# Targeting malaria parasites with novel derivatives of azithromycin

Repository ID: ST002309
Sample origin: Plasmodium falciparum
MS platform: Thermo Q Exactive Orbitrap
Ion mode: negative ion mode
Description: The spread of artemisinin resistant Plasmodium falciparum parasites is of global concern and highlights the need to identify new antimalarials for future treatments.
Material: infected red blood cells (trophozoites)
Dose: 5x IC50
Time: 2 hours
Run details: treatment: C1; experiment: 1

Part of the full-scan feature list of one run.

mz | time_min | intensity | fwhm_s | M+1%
135.030 | 12.69 | 3.7e5 | 18 | -
180.067 | 12.79 | 7.6e5 | 17 | -
100.986 | 12.92 | 4.0e6 | 22 | -
383.114 | 12.98 | 8.6e5 | 15 | 19
515.329 | 13.31 | 3.2e5 | 62 | 19
244.167 | 13.36 | 9.6e5 | 16 | 11
228.099 | 13.39 | 6.7e5 | 14 | 11
459.258 | 13.49 | 4.1e5 | 15 | 21
346.056 | 13.50 | 2.2e6 | 14 | 12
165.019 | 13.55 | 2.3e6 | 75 | 9
358.210 | 13.55 | 4.3e5 | 14 | 18
121.030 | 13.55 | 3.5e5 | 73 | -
562.035 | 13.60 | 6.7e5 | 13 | 21
724.077 | 13.60 | 6.4e5 | 12 | 28
662.102 | 13.63 | 1.9e7 | 13 | 26
684.084 | 13.63 | 1.6e6 | 12 | 26
100.986 | 13.63 | 1.2e6 | 9 | -
540.052 | 13.65 | 3.4e6 | 13 | 20
180.926 | 13.65 | 3.6e5 | 13 | -
96.970 | 13.69 | 5.5e6 | 7 | -
98.967 | 13.69 | 2.3e6 | 7 | -
698.079 | 13.71 | 1.7e6 | 11 | 27
720.061 | 13.73 | 9.1e5 | 12 | 31
576.031 | 13.73 | 3.0e5 | 12 | 21
94.925 | 13.74 | 4.5e5 | 8 | -
778.019 | 13.74 | 3.6e5 | 11 | 29
96.970 | 13.76 | 7.7e6 | 4 | -
98.967 | 13.76 | 3.3e6 | 4 | -
716.475 | 13.77 | 4.9e5 | 18 | 25
217.049 | 13.80 | 1.5e6 | 10 | 7
92.928 | 13.82 | 1.5e6 | 6 | -
231.099 | 13.84 | 1.3e6 | 13 | 11
218.078 | 13.84 | 4.5e5 | 12 | 9
210.842 | 13.85 | 5.8e5 | 30 | -
266.804 | 13.90 | 5.4e5 | 30 | -
213.017 | 13.90 | 4.3e5 | 12 | -
96.922 | 13.90 | 3.1e5 | 14 | -
94.925 | 13.92 | 1.5e6 | 35 | -
268.801 | 13.92 | 9.5e5 | 31 | -
152.884 | 13.92 | 6.9e5 | 38 | -
150.887 | 13.92 | 6.7e5 | 35 | -
270.798 | 13.92 | 6.4e5 | 33 | -
208.845 | 13.92 | 4.1e5 | 29 | -
326.760 | 13.92 | 3.2e5 | 26 | -
212.839 | 13.92 | 3.1e5 | 28 | -
488.237 | 13.95 | 3.9e5 | 15 | 26
373.209 | 13.95 | 3.1e5 | 16 | -
92.928 | 13.97 | 2.1e6 | 14 | -
245.078 | 14.06 | 9.4e5 | 14 | 10
166.028 | 14.13 | 3.4e5 | 13 | -
249.055 | 14.14 | 6.0e5 | 13 | 10
96.970 | 14.19 | 1.8e7 | 27 | 1
92.928 | 14.19 | 1.7e6 | 13 | -
218.067 | 14.19 | 6.6e5 | 13 | -
215.033 | 14.21 | 2.1e7 | 23 | 7
132.868 | 14.21 | 3.2e5 | 32 | -
132.946 | 14.21 | 3.1e5 | 36 | -
275.089 | 14.22 | 1.1e6 | 13 | 13
288.067 | 14.22 | 3.4e5 | 12 | -
306.106 | 14.22 | 3.0e5 | 8 | -
306.076 | 14.25 | 8.9e7 | 14 | 12
272.089 | 14.25 | 1.6e6 | 15 | 13
443.976 | 14.25 | 4.2e5 | 16 | -
195.051 | 14.27 | 3.6e6 | 13 | -
386.018 | 14.27 | 8.8e5 | 18 | -
364.036 | 14.27 | 8.7e5 | 15 | 15
342.053 | 14.27 | 5.2e5 | 15 | 19
445.973 | 14.27 | 3.8e5 | 14 | -
328.059 | 14.29 | 2.7e6 | 16 | 12
197.808 | 14.29 | 2.7e6 | 4 | -
195.811 | 14.29 | 2.1e6 | 4 | -
199.805 | 14.29 | 1.2e6 | 4 | -
306.040 | 14.29 | 6.5e5 | 13 | -
162.839 | 14.29 | 6.4e5 | 5 | -
160.842 | 14.29 | 6.2e5 | 5 | -
152.535 | 14.29 | 4.3e5 | 12 | -
388.016 | 14.29 | 3.8e5 | 13 | -
169.834 | 14.29 | 3.8e5 | 16 | -
306.135 | 14.29 | 3.4e5 | 12 | -
131.046 | 14.32 | 3.3e5 | 15 | -
96.970 | 14.33 | 1.8e7 | 8 | -
118.051 | 14.33 | 3.3e6 | 11 | 5
154.028 | 14.35 | 3.4e5 | 12 | -
164.035 | 14.36 | 4.1e5 | 27 | -
96.970 | 14.38 | 1.6e7 | 9 | -
218.035 | 14.40 | 1.4e6 | 15 | -
94.925 | 14.40 | 1.0e6 | 8 | -
168.043 | 14.40 | 6.5e5 | 12 | -
220.032 | 14.40 | 4.0e5 | 12 | -
154.062 | 14.41 | 2.4e6 | 12 | 7
231.062 | 14.44 | 1.7e6 | 12 | 8
244.059 | 14.44 | 8.0e5 | 12 | 7
304.115 | 14.46 | 6.4e5 | 16 | -
188.057 | 14.47 | 1.3e6 | 12 | 9
261.073 | 14.49 | 6.0e6 | 9 | 10
261.138 | 14.49 | 3.0e6 | 26 | 14
713.474 | 14.51 | 3.4e6 | 21 | 44
197.808 | 14.51 | 1.6e6 | 4 | -
195.811 | 14.51 | 1.3e6 | 4 | -
199.805 | 14.51 | 9.4e5 | 4 | -
162.839 | 14.51 | 3.4e5 | 4 | -
160.842 | 14.51 | 3.0e5 | 5 | -
246.062 | 14.52 | 4.2e6 | 11 | 10
487.306 | 14.55 | 1.0e7 | 23 | 27
204.005 | 14.57 | 1.5e6 | 11 | 6
225.986 | 14.58 | 5.4e5 | 10 | 7
247.094 | 14.60 | 3.1e6 | 14 | 11
269.076 | 14.62 | 3.7e5 | 13 | -
438.111 | 14.63 | 4.2e5 | 11 | 17
428.215 | 14.63 | 3.4e5 | 13 | 25
293.099 | 14.65 | 4.5e5 | 11 | 14
416.129 | 14.65 | 3.5e5 | 10 | 17
146.046 | 14.68 | 4.0e7 | 14 | 6
315.081 | 14.68 | 3.6e6 | 11 | 12
128.035 | 14.68 | 2.1e6 | 14 | 6
506.098 | 14.68 | 5.6e5 | 10 | 18
102.056 | 14.68 | 4.8e5 | 13 | 8
484.116 | 14.68 | 4.6e5 | 10 | 21
100.986 | 14.68 | 4.1e5 | 17 | -
337.063 | 14.70 | 1.7e6 | 11 | 12
359.045 | 14.70 | 7.7e5 | 13 | 12
168.028 | 14.71 | 2.2e6 | 13 | 7
531.255 | 14.71 | 7.8e5 | 25 | 28
528.080 | 14.71 | 3.6e5 | 10 | 18
165.019 | 14.73 | 3.6e6 | 57 | 9
598.382 | 14.73 | 9.0e5 | 10 | 35
326.110 | 14.73 | 8.5e5 | 11 | 15
208.020 | 14.73 | 5.0e5 | 13 | 8
824.551 | 14.74 | 3.1e5 | 11 | 65
121.030 | 14.76 | 5.3e5 | 53 | -
314.097 | 14.78 | 6.8e5 | 10 | -
179.056 | 14.78 | 3.4e5 | 16 | 7
336.079 | 14.79 | 4.1e5 | 9 | 15
325.125 | 14.82 | 1.3e6 | 8 | 11
203.067 | 14.82 | 3.1e5 | 14 | 10
145.062 | 14.84 | 9.5e6 | 12 | 6
313.113 | 14.84 | 5.2e5 | 9 | 12
207.036 | 14.84 | 4.3e5 | 11 | 6
167.044 | 14.86 | 1.1e6 | 13 | 5
127.051 | 14.86 | 3.4e5 | 12 | 8
300.082 | 14.90 | 5.1e5 | 9 | 10
487.100 | 15.00 | 7.5e5 | 13 | 17
810.535 | 15.00 | 3.1e5 | 16 | -
331.014 | 15.00 | 3.1e5 | 12 | 11
132.030 | 15.02 | 2.0e7 | 15 | 4
287.050 | 15.02 | 1.5e6 | 12 | 9
154.012 | 15.02 | 1.4e6 | 16 | 5
171.006 | 15.02 | 8.3e5 | 14 | 7
194.005 | 15.02 | 5.8e5 | 16 | -
429.058 | 15.02 | 4.9e5 | 13 | 14
309.032 | 15.02 | 3.9e5 | 11 | 10
259.976 | 15.02 | 3.2e5 | 15 | -
584.366 | 15.03 | 1.3e6 | 16 | 31
88.040 | 15.03 | 3.2e5 | 8 | -
334.034 | 15.13 | 4.5e5 | 14 | 14
243.099 | 15.16 | 1.8e6 | 15 | 12
514.326 | 15.16 | 1.8e6 | 68 | -
225.161 | 15.18 | 3.1e6 | 75 | -
131.046 | 15.20 | 4.7e6 | 13 | 4
153.028 | 15.20 | 6.8e5 | 14 | 4
113.036 | 15.20 | 3.8e5 | 13 | 8
285.082 | 15.20 | 3.0e5 | 11 | 10
323.029 | 15.21 | 9.7e5 | 14 | 9
242.151 | 15.21 | 4.9e5 | 24 | 12
515.329 | 15.21 | 4.6e5 | 69 | -
193.021 | 15.21 | 3.2e5 | 13 | 5
739.498 | 15.25 | 6.3e5 | 72 | -
606.075 | 15.28 | 1.2e6 | 14 | 21
226.165 | 15.28 | 4.1e5 | 76 | -
298.070 | 15.31 | 7.4e5 | 15 | 12
100.986 | 15.33 | 4.2e5 | 25 | -
261.038 | 15.36 | 6.2e5 | 15 | 8
100.986 | 15.38 | 4.0e5 | 11 | -
204.913 | 15.39 | 5.3e5 | 24 | -
347.040 | 15.43 | 4.6e5 | 14 | 13
94.981 | 15.49 | 3.1e5 | 4 | -
426.022 | 15.51 | 1.7e6 | 19 | 13
229.083 | 15.56 | 3.1e6 | 15 | 10
451.329 | 15.57 | 3.0e6 | 66 | -
94.981 | 15.57 | 3.7e5 | 6 | -
171.041 | 15.59 | 7.5e5 | 14 | 7
677.497 | 15.59 | 5.8e5 | 70 | -
189.052 | 15.59 | 4.2e5 | 13 | 7
117.019 | 15.59 | 3.7e5 | 16 | 5
217.960 | 15.62 | 3.1e5 | 16 | -
140.012 | 15.64 | 3.8e6 | 15 | 3
513.329 | 15.64 | 1.9e6 | 66 | -
740.498 | 15.64 | 4.1e5 | 69 | 34
147.030 | 15.64 | 3.5e5 | 19 | 6
104.035 | 15.69 | 1.3e6 | 14 | 4
94.981 | 15.71 | 4.2e5 | 7 | -
556.372 | 15.71 | 3.8e5 | 13 | 30
452.332 | 15.72 | 8.3e5 | 66 | 16
220.887 | 15.74 | 4.9e5 | 30 | 3
236.861 | 15.77 | 3.1e5 | 13 | -
96.970 | 15.79 | 1.2e6 | 4 | -
483.185 | 15.82 | 6.1e5 | 18 | 22
190.892 | 15.82 | 3.1e5 | 7 | -
96.970 | 15.87 | 1.2e7 | 4 | -
512.822 | 15.97 | 6.1e5 | 17 | -
918.742 | 15.97 | 3.3e5 | 18 | -
414.846 | 16.00 | 4.1e5 | 18 | -
276.988 | 16.03 | 1.4e6 | 13 | -
412.882 | 16.03 | 9.8e5 | 16 | -
782.810 | 16.03 | 4.4e5 | 12 | -
430.856 | 16.03 | 3.8e5 | 17 | -
194.946 | 16.05 | 1.2e8 | 13 | 0
96.970 | 16.05 | 6.6e7 | 16 | -
292.923 | 16.05 | 6.6e7 | 14 | 1
176.936 | 16.05 | 4.7e7 | 13 | 0
390.900 | 16.05 | 2.0e7 | 13 | -
488.877 | 16.05 | 7.7e6 | 14 | 1
526.833 | 16.05 | 2.6e6 | 16 | -
158.925 | 16.05 | 1.1e6 | 13 | -
684.831 | 16.05 | 9.8e5 | 12 | -
314.906 | 16.05 | 8.6e5 | 17 | -
98.974 | 16.05 | 6.8e5 | 15 | -
214.892 | 16.05 | 5.0e5 | 23 | -
387.118 | 16.05 | 5.0e5 | 16 | 10
610.799 | 16.05 | 3.7e5 | 19 | -
415.035 | 16.05 | 3.6e5 | 12 | -
801.787 | 16.05 | 3.4e5 | 13 | -
549.306 | 16.05 | 3.4e5 | 21 | -
330.879 | 16.06 | 3.9e6 | 18 | -
586.854 | 16.06 | 3.1e6 | 12 | -
624.810 | 16.06 | 1.7e6 | 19 | -
317.058 | 16.06 | 8.0e5 | 14 | -
392.904 | 16.06 | 6.7e5 | 13 | -
510.859 | 16.06 | 4.7e5 | 18 | -
791.321 | 16.06 | 4.0e5 | 7 | -
752.799 | 16.06 | 3.4e5 | 15 | -
608.836 | 16.06 | 3.1e5 | 17 | -
428.856 | 16.08 | 3.6e6 | 18 | -
722.787 | 16.08 | 1.0e6 | 21 | -
332.878 | 16.08 | 3.6e5 | 14 | -
232.902 | 16.09 | 4.2e6 | 23 | -
194.932 | 16.09 | 4.8e5 | 13 | -
216.928 | 16.11 | 9.9e5 | 20 | -
194.976 | 16.11 | 4.1e5 | 14 | -
194.922 | 16.11 | 3.4e5 | 15 | -
820.764 | 16.13 | 5.9e5 | 18 | -
194.912 | 16.13 | 3.6e5 | 8 | -
234.900 | 16.14 | 3.0e5 | 22 | -
96.961 | 16.16 | 4.0e5 | 22 | -
771.776 | 16.17 | 3.1e5 | 20 | 20
445.053 | 16.19 | 2.1e6 | 13 | 13
134.926 | 16.19 | 9.9e5 | 40 | -
145.014 | 16.22 | 6.6e5 | 13 | -
196.926 | 16.24 | 1.5e6 | 43 | -
152.936 | 16.24 | 5.1e5 | 44 | -
662.766 | 16.25 | 6.6e5 | 17 | 10
760.743 | 16.27 | 4.4e5 | 15 | 11
564.789 | 16.33 | 5.5e5 | 19 | 5
466.812 | 16.33 | 4.8e5 | 23 | -
259.023 | 16.33 | 4.6e5 | 28 | 10
602.745 | 16.33 | 3.5e5 | 17 | -
368.835 | 16.35 | 5.6e5 | 28 | -
700.722 | 16.35 | 4.3e5 | 14 | 8
504.768 | 16.35 | 3.3e5 | 24 | -
289.033 | 16.38 | 5.1e5 | 14 | -
260.125 | 16.38 | 4.8e5 | 14 | 13
252.848 | 16.48 | 5.1e5 | 42 | -
406.791 | 16.48 | 3.1e5 | 29 | -
133.014 | 16.53 | 1.2e7 | 14 | 5
115.004 | 16.53 | 6.0e5 | 15 | -
308.815 | 16.58 | 4.8e5 | 67 | -
190.892 | 16.60 | 6.9e5 | 88 | -
565.048 | 16.70 | 8.0e5 | 15 | 19
202.120 | 16.73 | 4.8e5 | 19 | -
154.916 | 16.74 | 3.8e5 | 66 | -
116.960 | 16.76 | 3.8e6 | 75 | 1
198.906 | 16.76 | 3.3e5 | 66 | -
154.062 | 16.78 | 4.6e5 | 99 | 8
160.950 | 16.84 | 3.3e6 | 72 | -
272.838 | 16.84 | 5.9e5 | 71 | -
236.862 | 16.98 | 6.6e5 | 61 | -
742.069 | 17.01 | 3.3e5 | 18 | 25
259.023 | 17.06 | 1.3e6 | 14 | 7
514.328 | 17.08 | 8.1e5 | 95 | -
179.056 | 17.08 | 6.1e5 | 15 | 8
487.306 | 17.13 | 4.2e5 | 79 | -
513.330 | 17.23 | 1.4e6 | 99 | -
226.165 | 17.29 | 3.7e5 | 288 | -
175.036 | 17.31 | 5.4e5 | 13 | 6
611.145 | 17.53 | 5.6e5 | 14 | 27
259.023 | 17.59 | 6.7e5 | 16 | 8
220.888 | 17.59 | 3.8e5 | 76 | -
256.864 | 17.69 | 3.0e5 | 79 | -
96.970 | 17.85 | 1.2e6 | 4 | -
96.970 | 17.90 | 1.2e6 | 8 | -
247.058 | 17.91 | 3.8e5 | 14 | 11
174.918 | 17.98 | 3.6e5 | 63 | -
194.947 | 18.10 | 4.9e5 | 58 | -
96.970 | 18.13 | 1.2e6 | 11 | -
96.960 | 18.22 | 4.9e5 | 4 | -
216.929 | 18.22 | 3.6e5 | 38 | -
96.960 | 18.40 | 1.7e6 | 9 | -
88.988 | 18.47 | 3.1e5 | 15 | -
549.297 | 18.50 | 1.3e6 | 60 | 29
96.970 | 18.57 | 9.7e5 | 76 | -
232.884 | 18.57 | 3.0e5 | 35 | -
194.937 | 18.65 | 1.1e6 | 42 | -
96.960 | 18.70 | 3.4e6 | 30 | -
194.928 | 18.75 | 6.7e6 | 23 | -
196.923 | 18.75 | 6.1e5 | 23 | -
88.988 | 18.75 | 4.8e5 | 53 | -
216.910 | 18.77 | 1.7e6 | 30 | -
118.942 | 18.82 | 6.2e5 | 85 | -
173.009 | 18.84 | 3.4e5 | 39 | 8
216.919 | 18.87 | 5.3e5 | 101 | -
149.009 | 19.22 | 4.5e5 | 192 | 6
96.960 | 19.24 | 9.5e5 | 25 | -
191.020 | 19.36 | 5.7e5 | 29 | 7
96.960 | 19.70 | 6.7e5 | 13 | -
96.970 | 19.78 | 7.4e5 | 6 | -
158.944 | 19.86 | 3.3e5 | 145 | -
96.960 | 20.01 | 5.3e5 | 8 | -
514.328 | 20.15 | 5.1e5 | 130 | -
96.970 | 20.23 | 6.2e5 | 6 | -
96.970 | 20.35 | 5.9e5 | 6 | -
96.960 | 20.49 | 4.5e5 | 6 | -
96.970 | 20.52 | 6.0e5 | 9 | -
96.960 | 20.57 | 4.5e5 | 9 | -
96.970 | 20.84 | 4.8e5 | 4 | -
96.970 | 20.94 | 5.0e5 | 5 | -
307.152 | 20.98 | 3.8e5 | 28 | -
96.960 | 21.18 | 3.7e5 | 17 | -
96.970 | 21.35 | 3.6e5 | 11 | -
96.960 | 21.44 | 3.3e5 | 65 | -
116.929 | 21.52 | 3.3e5 | 81 | -
96.970 | 21.54 | 3.4e5 | 5 | -
96.970 | 21.78 | 3.6e5 | 19 | -
96.970 | 22.07 | 3.2e5 | 11 | -
96.970 | 22.28 | 3.3e5 | 29 | -
514.328 | 22.62 | 4.3e5 | 24 | 25
96.970 | 22.62 | 3.4e5 | 5 | -
145.098 | 22.69 | 1.3e6 | 15 | -
96.970 | 22.71 | 3.8e5 | 10 | -
96.970 | 22.98 | 3.4e5 | 7 | -
173.105 | 24.14 | 1.7e6 | 27 | 7
156.943 | 27.08 | 5.3e5 | 275 | 2
100.986 | 27.25 | 3.1e5 | 4 | -
222.915 | 27.28 | 3.7e5 | 99 | -
100.986 | 27.44 | 3.2e5 | 11 | -
531.255 | 27.53 | 3.5e5 | 24 | 27
277.145 | 27.55 | 8.8e5 | 13 | 16
96.970 | 27.63 | 3.2e5 | 28 | -
94.981 | 27.71 | 6.5e5 | 26 | -
235.171 | 27.71 | 3.0e5 | 25 | -
166.054 | 27.72 | 2.5e6 | 106 | 6
549.306 | 27.72 | 3.7e5 | 31 | 32
495.324 | 27.74 | 3.4e5 | 20 | -
490.875 | 27.77 | 3.5e5 | 26 | -
742.556 | 27.77 | 3.3e5 | 7 | 62
489.303 | 27.78 | 1.1e6 | 48 | -
288.157 | 27.80 | 6.4e5 | 33 | 16
261.138 | 27.80 | 6.1e5 | 32 | -
381.203 | 27.80 | 4.5e5 | 34 | -
227.167 | 27.82 | 4.5e5 | 41 | 11
728.532 | 27.86 | 4.4e5 | 33 | -
237.124 | 27.86 | 3.3e5 | 37 | -
225.161 | 27.89 | 4.0e7 | 42 | 13
515.331 | 27.89 | 3.8e6 | 41 | -
742.502 | 27.89 | 3.6e5 | 10 | -
451.329 | 27.91 | 4.9e7 | 37 | -
453.335 | 27.91 | 2.4e6 | 35 | -
182.010 | 27.91 | 1.4e6 | 33 | 12
512.345 | 27.92 | 3.4e5 | 31 | -
742.550 | 27.92 | 3.4e5 | 20 | -
205.160 | 27.94 | 3.6e5 | 20 | -
473.311 | 27.97 | 1.3e6 | 49 | -
488.309 | 27.97 | 9.2e5 | 48 | -
225.184 | 27.97 | 3.1e5 | 39 | -
452.332 | 28.01 | 1.4e7 | 36 | -
965.666 | 28.01 | 4.4e5 | 26 | -
680.506 | 28.05 | 3.7e5 | 29 | -
513.329 | 28.08 | 3.5e7 | 36 | -
739.498 | 28.08 | 2.3e7 | 30 | 46
677.497 | 28.08 | 2.0e7 | 29 | -
487.306 | 28.08 | 3.3e6 | 48 | -
761.480 | 28.08 | 9.7e5 | 36 | -
451.395 | 28.08 | 3.2e5 | 36 | -
311.169 | 28.09 | 5.7e5 | 30 | 24
451.264 | 28.09 | 3.9e5 | 36 | -
490.306 | 28.09 | 3.4e5 | 45 | -
700.481 | 28.09 | 3.3e5 | 34 | -
391.285 | 28.11 | 2.3e6 | 6 | 24
742.495 | 28.11 | 5.2e5 | 17 | -
250.145 | 28.11 | 3.4e5 | 28 | -
248.080 | 28.11 | 3.4e5 | 6 | -
516.333 | 28.12 | 6.5e5 | 44 | -
762.482 | 28.12 | 3.9e5 | 34 | -
224.166 | 28.12 | 3.6e5 | 44 | -
514.329 | 28.14 | 1.6e7 | 42 | -
678.500 | 28.14 | 8.3e6 | 30 | 24
496.306 | 28.14 | 3.5e5 | 10 | -
535.313 | 28.17 | 5.8e5 | 46 | -
699.479 | 28.20 | 8.0e5 | 34 | -
474.314 | 28.24 | 3.9e5 | 47 | -
100.986 | 28.35 | 6.0e5 | 31 | -
